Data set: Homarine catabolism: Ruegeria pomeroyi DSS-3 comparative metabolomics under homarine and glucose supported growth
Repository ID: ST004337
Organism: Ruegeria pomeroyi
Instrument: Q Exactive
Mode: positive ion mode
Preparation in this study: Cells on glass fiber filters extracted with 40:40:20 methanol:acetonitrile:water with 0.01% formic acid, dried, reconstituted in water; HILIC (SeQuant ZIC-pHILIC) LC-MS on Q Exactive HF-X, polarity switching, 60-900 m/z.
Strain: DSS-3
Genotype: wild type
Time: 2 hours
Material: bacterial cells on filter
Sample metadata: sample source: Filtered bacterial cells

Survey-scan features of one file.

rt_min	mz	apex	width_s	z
6.04	165.0770	1.6e5	6	-
6.04	175.0978	1.6e5	6	-
6.04	139.0977	1.5e5	6	-
6.04	156.0766	1.4e5	6	-
6.04	108.0560	1.4e5	5	-
6.04	89.0716	1.3e5	14	-
6.04	109.0765	1.1e5	6	-
6.04	87.0923	1.1e5	8	-
6.04	163.0558	9.9e4	23	-
6.04	129.0659	5.6e4	6	-
6.04	79.0423	5.3e4	12	-
6.05	141.5103	8.6e4	14	-
6.05	140.6393	8.3e4	23	-
6.05	226.8144	5.6e4	30	-
6.05	208.1696	4.5e4	16	-
6.05	133.0761	4.4e4	19	-
6.07	226.1802	5.4e4	28	-
6.07	114.0553	4.9e4	6	-
6.08	212.1435	6.4e4	26	-
6.08	119.0687	5.4e4	25	-
6.10	396.9165	3.9e4	11	-
6.10	198.1281	3.6e4	9	-
6.12	119.0607	1.3e5	24	-
6.12	316.1884	9.6e4	126	-
6.12	120.0670	6.1e4	17	-
6.12	137.1156	6.1e4	33	-
6.12	226.1591	5.6e4	22	-
6.13	141.1049	1.0e5	19	-
6.13	141.1620	6.9e4	9	-
6.13	144.0870	5.7e4	8	-
6.13	140.9844	3.9e4	9	-
6.15	274.2741	6.2e4	83	-
6.15	568.2960	3.6e4	13	-
6.16	94.0657	1.4e5	7	-
6.16	536.1657	6.6e4	14	-
6.16	256.2636	4.9e4	35	-
6.16	67.0424	3.9e4	14	-
6.16	176.1396	3.7e4	8	-
6.18	174.1367	3.9e4	7	-
6.18	320.0965	3.2e4	8	-
6.19	123.0919	1.8e5	393	-
6.21	137.0824	6.6e4	13	-
6.21	145.0971	5.6e4	6	-
6.21	226.1803	5.4e4	41	-
6.21	151.1312	4.0e4	15	-
6.21	116.1073	4.0e4	30	-
6.21	113.0462	3.6e4	37	-
6.21	150.1029	3.2e4	6	-
6.21	96.0813	3.1e4	66	-
6.21	680.4801	3.1e4	10	-
6.21	302.1475	2.5e4	8	-
6.22	95.0245	1.6e5	126	-
6.22	158.1178	8.7e4	34	-
6.24	222.1490	2.5e4	4	-
6.24	469.9379	2.5e4	14	-
6.24	128.0708	2.0e4	13	-
6.25	128.0821	4.5e4	7	-
6.25	165.1387	2.5e4	12	-
6.27	112.0622	4.7e4	27	-
6.27	111.0669	3.3e4	16	-
6.27	342.2025	3.0e4	41	-
6.27	169.1085	2.6e4	9	-
6.27	332.1858	2.6e4	32	-
6.27	179.0929	2.1e4	8	-
6.27	120.0559	1.9e4	18	-
6.27	124.1034	1.6e4	18	-
6.27	259.1477	1.6e4	13	-
6.29	398.3743	4.8e4	17	-
6.29	96.0562	3.2e4	16	-
6.29	124.0760	2.3e4	32	-
6.29	199.1694	2.2e4	5	-
6.29	100.0874	1.8e4	16	-
6.30	229.1993	2.9e4	66	-
6.30	148.0968	2.6e4	4	-
6.30	126.0916	2.4e4	50	-
6.30	392.2877	2.2e4	39	-
6.32	250.1781	2.7e4	59	-
6.32	154.1227	2.2e4	9	-
6.32	189.0734	2.1e4	24	-
6.32	420.3321	2.0e4	8	-
6.32	334.3105	1.6e4	20	-
6.33	278.2114	2.2e4	55	-
6.33	65.0268	2.0e4	11	-
6.33	155.1068	1.7e4	36	-
6.33	245.0785	1.5e4	11	-
6.35	202.1803	2.2e4	35	-
6.35	332.1623	2.0e4	40	-
6.37	195.0273	6.8e4	31	-
6.37	156.1020	4.5e4	105	-
6.37	121.0723	4.0e4	12	-
6.37	278.2027	1.8e4	18	-
6.37	168.1133	1.7e4	11	-
6.38	162.0955	2.3e4	33	-
6.38	186.1854	1.6e4	46	-
6.41	156.1385	1.8e4	54	-
6.45	148.0966	1.6e4	8	-
6.48	139.0502	3.0e4	8	-
6.55	72.0451	1.7e4	35	-
6.56	133.0636	1.9e4	14	-
6.58	182.1177	2.1e4	36	-
